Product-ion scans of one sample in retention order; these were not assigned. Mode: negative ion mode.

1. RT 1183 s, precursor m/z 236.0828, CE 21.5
high (>50%): 176.0247	178.0398
mid (10-50%): 91.9298	103.9188	133.9773	174.0087	203.9411	236.0848
low (<10%): 63.0230	63.0297	89.9915	112.9839	135.9928	145.9303	153.9413	171.9357

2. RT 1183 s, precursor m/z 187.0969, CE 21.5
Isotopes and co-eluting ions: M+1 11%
high (>50%): 187.0969
mid (10-50%): 125.0959	142.8971	143.8979	158.8919	159.8928
low (<10%): 126.0989	169.0860

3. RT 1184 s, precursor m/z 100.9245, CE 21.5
high (>50%): 100.9321
mid (10-50%): 99.9243	100.9246
low (<10%): 100.8991

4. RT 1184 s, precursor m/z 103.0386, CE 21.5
high (>50%): 57.0331
mid (10-50%): 59.0486	99.9241	100.9243	103.0387

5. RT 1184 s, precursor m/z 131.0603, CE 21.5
high (>50%): 113.9248	131.0604
mid (10-50%): 87.0437	99.9244
low (<10%): 85.0645	98.9379	113.0232	113.8766

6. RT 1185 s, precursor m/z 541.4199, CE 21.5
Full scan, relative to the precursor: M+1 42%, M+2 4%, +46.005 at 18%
high (>50%): 541.4197
mid (10-50%): 163.0325
low (<10%): 147.0552	162.0250	513.4247

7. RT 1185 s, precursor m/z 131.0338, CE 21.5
high (>50%): 113.9248
mid (10-50%): 85.0644	87.0435	99.9243	131.0338
low (<10%): 85.0356	96.9952	98.9375

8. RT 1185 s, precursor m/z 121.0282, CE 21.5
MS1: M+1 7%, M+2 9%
high (>50%): 121.0282
low (<10%): 59.0184	94.0285

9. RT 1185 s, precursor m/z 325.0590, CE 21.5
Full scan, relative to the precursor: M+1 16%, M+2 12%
high (>50%): 68.9417	325.0587
mid (10-50%): 68.9375	162.0245	163.0323
low (<10%): 131.8753	174.9543	175.8650	241.2478	244.0347	279.2317

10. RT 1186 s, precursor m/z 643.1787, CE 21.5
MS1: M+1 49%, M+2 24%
high (>50%): 158.9745
mid (10-50%): 100.9323	115.9193	163.0328
low (<10%): 164.0349	245.0746

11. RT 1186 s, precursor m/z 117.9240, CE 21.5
high (>50%): 99.9243	117.9272
mid (10-50%): 100.9245
low (<10%): 101.9226

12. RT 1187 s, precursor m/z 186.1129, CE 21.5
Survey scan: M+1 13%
high (>50%): 125.0959	186.1127
mid (10-50%): 142.8969	158.8922
low (<10%): 127.8880	139.8882	141.9038	169.0861

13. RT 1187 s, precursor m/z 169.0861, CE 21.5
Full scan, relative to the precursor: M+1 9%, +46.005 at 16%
high (>50%): 125.0959
mid (10-50%): 125.0597	169.0861
low (<10%): 71.0486	97.0645	98.0711

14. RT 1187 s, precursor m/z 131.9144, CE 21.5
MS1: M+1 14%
high (>50%): 115.9194
low (<10%): 99.9245	100.9323

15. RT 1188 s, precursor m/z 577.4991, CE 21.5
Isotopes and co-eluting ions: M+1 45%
high (>50%): 577.4990
low (<10%): 577.3077	577.6478	577.6891

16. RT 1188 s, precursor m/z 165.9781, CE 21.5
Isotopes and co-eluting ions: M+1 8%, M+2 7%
high (>50%): 165.9781
low (<10%): 57.9745	134.0058

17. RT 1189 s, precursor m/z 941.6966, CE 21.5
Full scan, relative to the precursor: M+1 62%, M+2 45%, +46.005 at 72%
high (>50%): 163.0325

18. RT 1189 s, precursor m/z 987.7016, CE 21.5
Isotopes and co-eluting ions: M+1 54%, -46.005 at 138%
high (>50%): 163.0325
mid (10-50%): 941.6985

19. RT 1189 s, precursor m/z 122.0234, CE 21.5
high (>50%): 122.0235
mid (10-50%): 70.2953	94.0283
low (<10%): 55.1960	60.2852	64.3240	71.4103	80.4994

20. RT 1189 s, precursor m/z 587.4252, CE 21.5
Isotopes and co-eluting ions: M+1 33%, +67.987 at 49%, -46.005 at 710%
high (>50%): 541.4195
mid (10-50%): 61.0289	61.9791	180.9046	264.8655	280.2472	387.1364	422.3549	556.0546

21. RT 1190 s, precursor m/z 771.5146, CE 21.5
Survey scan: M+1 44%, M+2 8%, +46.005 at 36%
high (>50%): 163.0325
low (<10%): 477.2222	771.5175

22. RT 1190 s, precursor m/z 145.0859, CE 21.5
high (>50%): 100.9322	115.9194
mid (10-50%): 116.9193
low (<10%): 71.0169	83.0486	99.9243	101.0591	101.9323	116.9273

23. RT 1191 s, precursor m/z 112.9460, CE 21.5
high (>50%): 68.9942

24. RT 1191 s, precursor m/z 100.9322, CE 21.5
high (>50%): 100.9322
mid (10-50%): 99.9243	100.9246
low (<10%): 100.9001

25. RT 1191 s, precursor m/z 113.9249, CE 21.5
high (>50%): 68.9942	69.9976	113.9249
mid (10-50%): 97.9297
low (<10%): 70.8902

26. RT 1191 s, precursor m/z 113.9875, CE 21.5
high (>50%): 68.9943	69.9976
mid (10-50%): 97.9299	113.9877
low (<10%): 59.0487

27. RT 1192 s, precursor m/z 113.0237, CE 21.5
high (>50%): 68.9942

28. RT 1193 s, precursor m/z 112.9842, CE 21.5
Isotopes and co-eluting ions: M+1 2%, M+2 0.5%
high (>50%): 68.9942
low (<10%): 112.9842

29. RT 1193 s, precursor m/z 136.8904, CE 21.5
high (>50%): 136.8905
mid (10-50%): 93.0331
low (<10%): 51.9063	88.9554	102.8561

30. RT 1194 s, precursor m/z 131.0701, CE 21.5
high (>50%): 113.9249
mid (10-50%): 71.0648	71.0689	85.0645	87.0438	99.9243	131.0701
low (<10%): 98.9376

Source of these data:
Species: Solanum lycopersicum
Instrument: Thermo Q Exactive Plus Orbitrap
Study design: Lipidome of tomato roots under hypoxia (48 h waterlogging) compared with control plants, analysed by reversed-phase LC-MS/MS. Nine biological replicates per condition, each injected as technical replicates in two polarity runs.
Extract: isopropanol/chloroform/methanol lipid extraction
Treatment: control (no waterlogging)
Method: C30 reversed phase, negative mode
Material: roots
Strain: Moneymaker
Dataset: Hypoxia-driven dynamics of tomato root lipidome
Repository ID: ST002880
